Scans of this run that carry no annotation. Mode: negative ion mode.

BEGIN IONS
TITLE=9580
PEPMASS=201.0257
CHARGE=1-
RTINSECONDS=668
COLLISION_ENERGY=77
59.0139 100
157.0365 5
END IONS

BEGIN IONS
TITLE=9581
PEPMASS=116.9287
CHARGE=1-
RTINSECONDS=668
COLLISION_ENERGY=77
47.9042 2
73.0295 4
99.9260 32
116.9288 100
END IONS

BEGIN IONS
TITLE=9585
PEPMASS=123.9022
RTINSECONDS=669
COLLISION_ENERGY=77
64.9537 8
66.0351 7
94.0301 10
123.9023 100
END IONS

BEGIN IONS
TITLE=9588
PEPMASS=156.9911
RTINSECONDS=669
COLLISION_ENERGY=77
59.0140 100
107.4699 6
149.3632 5
END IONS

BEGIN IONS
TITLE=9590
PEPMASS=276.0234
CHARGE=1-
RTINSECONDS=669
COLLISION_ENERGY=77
98.0761 22
111.9487 27
112.9576 22
133.9975 21
150.9712 19
156.1671 19
168.9941 84
171.0090 100
185.0247 30
196.9995 26
227.0013 25
229.0146 25
END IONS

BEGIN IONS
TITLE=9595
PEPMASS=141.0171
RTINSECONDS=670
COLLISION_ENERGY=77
59.0139 100
END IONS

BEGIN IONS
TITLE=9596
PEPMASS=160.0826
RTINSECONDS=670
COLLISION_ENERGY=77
70.0404 22
85.0597 13
98.0628 73
117.9291 13
140.0651 13
143.0567 31
160.0823 100
END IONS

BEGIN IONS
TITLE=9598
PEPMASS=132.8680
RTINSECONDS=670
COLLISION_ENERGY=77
44.6872 5
132.8681 100
END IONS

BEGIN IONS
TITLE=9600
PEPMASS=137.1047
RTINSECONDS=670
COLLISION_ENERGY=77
99.9260 9
104.1261 9
137.1048 100
END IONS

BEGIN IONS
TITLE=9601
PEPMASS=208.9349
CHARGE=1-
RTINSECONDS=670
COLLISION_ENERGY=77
47.2890 95
55.7400 85
103.9318 100
END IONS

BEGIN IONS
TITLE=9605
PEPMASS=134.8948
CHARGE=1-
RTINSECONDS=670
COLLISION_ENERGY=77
73.9142 1
99.9259 11
134.8949 100
END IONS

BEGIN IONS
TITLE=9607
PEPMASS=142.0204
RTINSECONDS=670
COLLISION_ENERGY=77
41.9476 11
59.0139 100
60.0172 83
113.8517 12
END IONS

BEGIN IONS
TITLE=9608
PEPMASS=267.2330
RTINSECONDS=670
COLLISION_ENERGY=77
70.6484 30
267.2337 100
END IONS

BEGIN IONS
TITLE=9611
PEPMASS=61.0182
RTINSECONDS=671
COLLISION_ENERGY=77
61.0182 100
END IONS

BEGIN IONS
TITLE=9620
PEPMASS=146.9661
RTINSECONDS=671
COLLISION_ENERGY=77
61.9885 100
END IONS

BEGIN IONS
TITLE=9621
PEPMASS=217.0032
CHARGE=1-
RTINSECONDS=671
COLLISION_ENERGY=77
59.0139 100
174.9931 29
217.0035 8
END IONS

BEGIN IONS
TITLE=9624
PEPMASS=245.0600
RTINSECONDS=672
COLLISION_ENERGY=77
56.7094 18
61.9886 52
104.6717 17
160.0820 100
END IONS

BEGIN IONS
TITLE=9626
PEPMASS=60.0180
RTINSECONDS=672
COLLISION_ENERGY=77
59.0140 1
60.0173 100
END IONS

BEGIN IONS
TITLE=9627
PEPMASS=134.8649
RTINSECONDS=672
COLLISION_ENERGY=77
52.6230 10
66.3181 8
80.4732 9
85.7148 8
99.9259 100
134.8662 93
END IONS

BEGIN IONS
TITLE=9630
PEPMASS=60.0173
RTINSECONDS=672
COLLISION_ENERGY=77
59.0140 1
60.0173 100
END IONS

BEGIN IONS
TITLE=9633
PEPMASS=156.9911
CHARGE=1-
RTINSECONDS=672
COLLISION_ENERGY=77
44.1127 5
59.0139 100
125.4858 5
END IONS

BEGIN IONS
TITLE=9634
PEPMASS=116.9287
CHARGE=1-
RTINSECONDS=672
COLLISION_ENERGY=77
59.0008 2
73.0295 5
99.9260 35
116.9288 100
END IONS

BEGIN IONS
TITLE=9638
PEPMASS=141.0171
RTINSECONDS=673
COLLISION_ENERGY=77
59.0139 100
END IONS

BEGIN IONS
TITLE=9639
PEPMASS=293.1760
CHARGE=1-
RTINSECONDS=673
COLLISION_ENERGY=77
60.3346 9
73.4134 8
90.2190 9
126.7879 9
182.6605 10
191.6097 9
220.1470 78
221.1551 100
236.1065 60
245.6047 8
249.5649 8
END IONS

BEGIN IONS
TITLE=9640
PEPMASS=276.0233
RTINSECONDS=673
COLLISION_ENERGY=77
168.9940 100
171.0096 86
185.0250 35
197.0005 55
229.0155 60
END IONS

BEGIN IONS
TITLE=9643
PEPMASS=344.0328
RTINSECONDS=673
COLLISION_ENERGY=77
128.0355 100
153.0689 49
165.9919 51
183.0190 65
197.0343 53
236.0485 48
344.0336 47
END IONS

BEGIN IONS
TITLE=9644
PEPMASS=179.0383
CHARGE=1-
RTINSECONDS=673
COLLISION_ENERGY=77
51.6723 88
88.1244 99
101.6485 100
145.7114 93
END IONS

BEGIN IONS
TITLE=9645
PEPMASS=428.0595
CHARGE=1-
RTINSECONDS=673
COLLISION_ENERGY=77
78.9591 100
80.0551 10
96.9696 13
134.0475 22
248.7490 9
346.0552 13
END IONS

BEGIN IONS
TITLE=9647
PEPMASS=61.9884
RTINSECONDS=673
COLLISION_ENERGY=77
45.9935 7
61.9885 100
END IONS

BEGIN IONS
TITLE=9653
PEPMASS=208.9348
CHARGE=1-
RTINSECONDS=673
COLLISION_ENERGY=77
52.2629 100
104.3085 83
160.7778 87
176.1536 88
END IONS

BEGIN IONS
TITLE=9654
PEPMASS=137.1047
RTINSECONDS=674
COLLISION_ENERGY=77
99.9257 41
132.1573 9
137.1047 100
END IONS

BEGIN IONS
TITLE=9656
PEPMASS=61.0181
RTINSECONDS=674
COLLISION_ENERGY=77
61.0181 100
END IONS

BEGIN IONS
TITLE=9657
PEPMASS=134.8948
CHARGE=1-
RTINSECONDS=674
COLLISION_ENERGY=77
55.9978 1
99.9260 13
134.8949 100
END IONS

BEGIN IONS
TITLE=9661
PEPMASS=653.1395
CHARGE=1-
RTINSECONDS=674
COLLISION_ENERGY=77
78.9591 100
96.9698 17
134.0476 6
346.0573 38
END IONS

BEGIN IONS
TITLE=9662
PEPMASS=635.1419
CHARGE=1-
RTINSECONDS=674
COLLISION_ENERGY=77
73.9354 7
99.9600 6
167.0447 11
181.0607 15
207.0390 10
221.0558 7
238.0818 18
294.0725 12
328.0595 100
413.8489 7
END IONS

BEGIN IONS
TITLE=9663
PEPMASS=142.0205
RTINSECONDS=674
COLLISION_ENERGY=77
51.1446 19
52.8349 18
59.0138 100
60.0173 99
69.1587 20
111.0308 20
END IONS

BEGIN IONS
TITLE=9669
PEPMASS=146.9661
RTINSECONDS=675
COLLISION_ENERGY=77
56.2514 6
61.9884 100
END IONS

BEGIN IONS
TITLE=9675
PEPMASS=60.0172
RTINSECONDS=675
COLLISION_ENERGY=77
60.0173 100
END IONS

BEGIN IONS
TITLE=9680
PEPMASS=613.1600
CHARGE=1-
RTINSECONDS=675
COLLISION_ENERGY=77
78.7687 100
110.3947 86
114.8737 93
249.7074 85
258.5665 97
449.9194 90
END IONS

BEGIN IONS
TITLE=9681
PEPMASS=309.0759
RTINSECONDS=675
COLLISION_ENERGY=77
59.8120 48
61.3024 48
61.5288 48
84.2387 46
108.2114 50
128.0356 66
143.0465 100
144.0503 63
180.7631 56
END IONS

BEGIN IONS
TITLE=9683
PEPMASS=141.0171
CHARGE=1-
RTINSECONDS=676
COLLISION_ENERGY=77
59.0139 100
END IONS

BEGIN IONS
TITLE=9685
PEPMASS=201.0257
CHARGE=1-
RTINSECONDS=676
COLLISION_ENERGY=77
59.0139 100
157.0361 7
201.0258 8
END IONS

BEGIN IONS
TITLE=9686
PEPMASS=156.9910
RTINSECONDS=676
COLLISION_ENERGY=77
59.0139 100
59.4412 7
115.7998 7
END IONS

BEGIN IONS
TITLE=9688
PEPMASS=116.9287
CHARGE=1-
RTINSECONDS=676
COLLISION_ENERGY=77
43.0464 3
73.0297 11
99.9260 31
116.9288 100
END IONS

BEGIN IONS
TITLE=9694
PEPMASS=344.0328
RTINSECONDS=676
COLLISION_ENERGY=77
81.0113 43
115.0486 49
128.0358 93
165.9924 68
183.0189 80
197.0335 100
223.0122 75
237.0296 86
254.0549 69
266.0569 58
280.2636 42
310.0468 100
344.0314 76
END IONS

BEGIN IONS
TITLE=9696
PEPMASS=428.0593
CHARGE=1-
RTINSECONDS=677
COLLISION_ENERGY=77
78.9592 100
96.9698 17
134.0475 29
183.7903 6
211.0020 8
346.0566 23
END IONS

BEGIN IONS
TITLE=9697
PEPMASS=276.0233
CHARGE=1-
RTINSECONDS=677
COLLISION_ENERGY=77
60.9793 35
158.8121 34
167.9417 35
168.9931 89
171.0091 100
185.0249 44
196.9986 51
229.0143 60
END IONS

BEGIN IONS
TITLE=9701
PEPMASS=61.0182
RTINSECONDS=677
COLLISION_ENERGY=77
61.0182 100
END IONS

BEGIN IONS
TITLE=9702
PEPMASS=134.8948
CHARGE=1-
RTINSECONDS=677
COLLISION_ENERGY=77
43.9853 1
99.9260 14
134.8950 100
END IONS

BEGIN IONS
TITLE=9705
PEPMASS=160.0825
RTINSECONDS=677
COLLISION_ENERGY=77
74.0162 20
84.0516 19
98.0630 55
115.0891 28
117.9285 19
143.0565 33
144.9997 14
160.0829 100
END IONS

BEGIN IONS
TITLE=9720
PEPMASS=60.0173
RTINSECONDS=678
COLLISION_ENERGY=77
60.0173 100
END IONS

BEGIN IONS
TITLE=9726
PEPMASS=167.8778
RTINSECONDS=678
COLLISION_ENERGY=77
42.2839 9
42.7533 10
43.5100 13
43.5714 11
49.1276 11
51.8543 10
61.3639 11
167.8777 100
END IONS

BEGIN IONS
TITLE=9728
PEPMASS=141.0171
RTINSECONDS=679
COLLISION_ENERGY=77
59.0139 100
END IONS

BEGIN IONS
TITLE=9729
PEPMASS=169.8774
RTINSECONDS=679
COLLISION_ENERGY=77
40.0309 5
153.0671 10
157.0315 7
169.8770 100
END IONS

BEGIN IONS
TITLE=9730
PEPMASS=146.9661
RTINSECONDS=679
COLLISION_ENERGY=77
61.9885 100
END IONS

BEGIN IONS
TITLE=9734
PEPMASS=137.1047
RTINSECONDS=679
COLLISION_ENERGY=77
76.9700 10
94.9813 14
99.9262 57
137.1045 100
END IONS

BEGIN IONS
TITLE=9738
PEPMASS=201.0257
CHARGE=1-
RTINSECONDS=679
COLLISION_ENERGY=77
59.0139 100
157.0357 6
201.0250 6
END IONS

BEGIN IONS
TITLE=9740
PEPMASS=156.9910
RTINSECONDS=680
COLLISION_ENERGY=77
52.2412 7
59.0140 100
62.1268 6
63.5619 7
81.0882 6
127.9452 7
END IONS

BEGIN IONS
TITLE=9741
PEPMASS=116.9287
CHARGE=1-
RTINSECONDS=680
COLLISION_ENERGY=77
73.0296 9
80.9746 2
86.9059 2
99.9260 38
116.9287 100
END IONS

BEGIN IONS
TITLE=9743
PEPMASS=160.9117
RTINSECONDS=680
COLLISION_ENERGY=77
42.9902 16
137.0178 16
144.0144 14
160.9123 100
END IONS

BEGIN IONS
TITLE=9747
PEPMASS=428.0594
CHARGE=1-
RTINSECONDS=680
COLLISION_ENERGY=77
78.9592 100
96.9698 18
134.0476 23
298.0333 8
346.0557 20
375.4193 9
END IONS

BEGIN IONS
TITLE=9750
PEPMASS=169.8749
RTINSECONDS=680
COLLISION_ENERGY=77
48.0353 8
112.8559 9
157.9389 7
166.0650 7
166.1455 6
166.1661 6
169.8771 100
END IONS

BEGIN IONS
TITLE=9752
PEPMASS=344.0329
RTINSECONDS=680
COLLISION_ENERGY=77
59.3472 80
60.5131 84
61.9838 92
80.4160 79
84.7190 92
122.4441 75
179.3796 75
237.5661 89
239.1284 80
254.0533 100
END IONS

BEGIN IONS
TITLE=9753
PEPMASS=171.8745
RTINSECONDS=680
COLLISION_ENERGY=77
41.3907 24
48.0728 26
48.9350 22
50.8938 25
55.7209 30
132.6382 24
171.8748 100
END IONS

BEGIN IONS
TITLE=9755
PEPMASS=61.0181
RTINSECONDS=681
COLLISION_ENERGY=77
61.0182 100
END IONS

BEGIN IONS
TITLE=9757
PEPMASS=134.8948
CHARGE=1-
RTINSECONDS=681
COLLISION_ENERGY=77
59.0006 1
96.9711 1
99.9259 15
134.8949 100
END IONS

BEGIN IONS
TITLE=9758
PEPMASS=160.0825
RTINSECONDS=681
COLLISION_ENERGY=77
47.9969 10
77.8718 9
85.0599 11
98.0625 64
113.0744 9
115.0892 12
116.9296 8
117.9286 14
143.0558 45
160.0828 100
END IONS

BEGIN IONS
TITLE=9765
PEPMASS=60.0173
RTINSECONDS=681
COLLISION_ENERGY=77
60.0173 100
END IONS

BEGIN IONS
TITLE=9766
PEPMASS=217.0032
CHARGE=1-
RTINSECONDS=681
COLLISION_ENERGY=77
59.0139 100
174.9929 37
217.0037 11
END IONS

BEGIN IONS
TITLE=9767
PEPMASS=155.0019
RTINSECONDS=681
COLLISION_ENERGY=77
91.3912 100
END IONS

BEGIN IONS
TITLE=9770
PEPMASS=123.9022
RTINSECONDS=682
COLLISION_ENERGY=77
53.4887 7
123.9022 100
END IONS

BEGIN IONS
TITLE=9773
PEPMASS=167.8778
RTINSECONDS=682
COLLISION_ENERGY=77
41.3405 12
46.3828 11
56.6316 11
74.6793 10
77.8591 9
88.0393 9
150.7311 10
163.5679 10
167.8779 100
END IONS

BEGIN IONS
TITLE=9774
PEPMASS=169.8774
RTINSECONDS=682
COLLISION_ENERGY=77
126.7981 18
153.0662 28
169.8763 100
END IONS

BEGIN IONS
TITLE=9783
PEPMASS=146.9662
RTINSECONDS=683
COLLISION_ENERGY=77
61.9885 100
END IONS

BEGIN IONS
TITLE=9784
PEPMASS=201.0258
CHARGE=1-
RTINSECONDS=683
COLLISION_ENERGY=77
59.0140 100
157.0364 4
201.0239 6
END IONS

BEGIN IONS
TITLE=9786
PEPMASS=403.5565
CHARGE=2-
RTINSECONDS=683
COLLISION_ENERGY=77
96.9704 30
107.2666 24
110.3813 26
134.0479 100
135.5454 29
315.0378 26
338.8244 27
474.1660 27
555.5159 28
634.0064 23
702.5896 23
END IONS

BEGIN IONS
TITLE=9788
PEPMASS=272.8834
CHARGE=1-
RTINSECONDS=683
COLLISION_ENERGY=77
53.0058 15
53.7783 14
66.2054 15
99.9262 36
116.9289 100
231.4206 15
END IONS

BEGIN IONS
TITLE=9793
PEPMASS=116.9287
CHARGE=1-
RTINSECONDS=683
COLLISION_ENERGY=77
63.9947 1
73.0295 10
78.0443 2
99.0080 2
99.9259 31
116.9287 100
END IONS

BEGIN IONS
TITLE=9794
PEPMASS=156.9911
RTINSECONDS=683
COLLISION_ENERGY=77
59.0139 100
71.0865 8
74.1047 6
146.0005 7
END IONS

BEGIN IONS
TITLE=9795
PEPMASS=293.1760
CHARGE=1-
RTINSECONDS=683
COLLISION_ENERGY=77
53.0838 9
220.1466 61
221.1549 100
236.1048 54
END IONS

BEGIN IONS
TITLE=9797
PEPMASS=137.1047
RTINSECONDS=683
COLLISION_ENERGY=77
42.9957 7
52.0569 9
73.8792 8
94.9803 11
99.9258 54
137.1047 100
END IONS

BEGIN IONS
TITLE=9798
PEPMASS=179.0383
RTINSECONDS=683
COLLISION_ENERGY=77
52.5841 91
59.7337 87
60.3412 82
63.3024 88
72.8027 79
105.9030 91
120.6736 100
END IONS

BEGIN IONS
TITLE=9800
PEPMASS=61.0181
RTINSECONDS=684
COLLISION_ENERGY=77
61.0182 100
END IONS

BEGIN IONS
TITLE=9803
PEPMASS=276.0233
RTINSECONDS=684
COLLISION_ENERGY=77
163.1705 27
168.9937 100
171.0099 89
185.0260 52
196.9993 50
229.0153 72
END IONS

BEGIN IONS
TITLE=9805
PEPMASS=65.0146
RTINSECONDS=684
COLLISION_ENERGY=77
46.8526 6
65.0146 100
END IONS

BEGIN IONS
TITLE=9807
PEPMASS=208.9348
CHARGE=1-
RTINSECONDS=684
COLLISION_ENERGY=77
57.7807 100
82.1183 76
84.7193 92
86.7761 84
92.8901 82
101.5898 88
132.4423 88
138.9490 79
END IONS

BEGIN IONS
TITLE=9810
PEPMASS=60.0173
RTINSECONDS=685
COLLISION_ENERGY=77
60.0173 100
END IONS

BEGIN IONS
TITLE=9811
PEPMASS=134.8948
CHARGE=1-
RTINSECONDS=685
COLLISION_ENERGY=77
99.9260 12
100.1126 1
134.8949 100
END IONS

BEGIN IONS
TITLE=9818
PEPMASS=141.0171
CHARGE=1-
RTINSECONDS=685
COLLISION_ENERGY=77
59.0139 100
END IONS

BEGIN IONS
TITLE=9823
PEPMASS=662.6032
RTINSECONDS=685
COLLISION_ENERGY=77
78.9591 100
96.9698 7
134.0474 12
158.9256 21
272.9573 16
328.0453 10
346.0555 6
408.0113 9
426.0222 7
540.0533 9
END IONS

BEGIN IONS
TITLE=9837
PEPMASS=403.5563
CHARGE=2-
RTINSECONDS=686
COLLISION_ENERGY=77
92.0255 7
96.9695 21
107.0366 12
134.0474 100
158.9252 30
211.0016 13
272.9567 16
339.0781 17
346.0556 8
357.0889 13
381.0892 8
408.0115 10
461.0572 13
728.1546 10
END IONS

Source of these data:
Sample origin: Escherichia coli
Acquired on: Thermo Orbitrap Exploris 240
Dose: 4x MIC
Time: 2 h
Material: bacterial cell pellet
Strain: clinical isolate
Study: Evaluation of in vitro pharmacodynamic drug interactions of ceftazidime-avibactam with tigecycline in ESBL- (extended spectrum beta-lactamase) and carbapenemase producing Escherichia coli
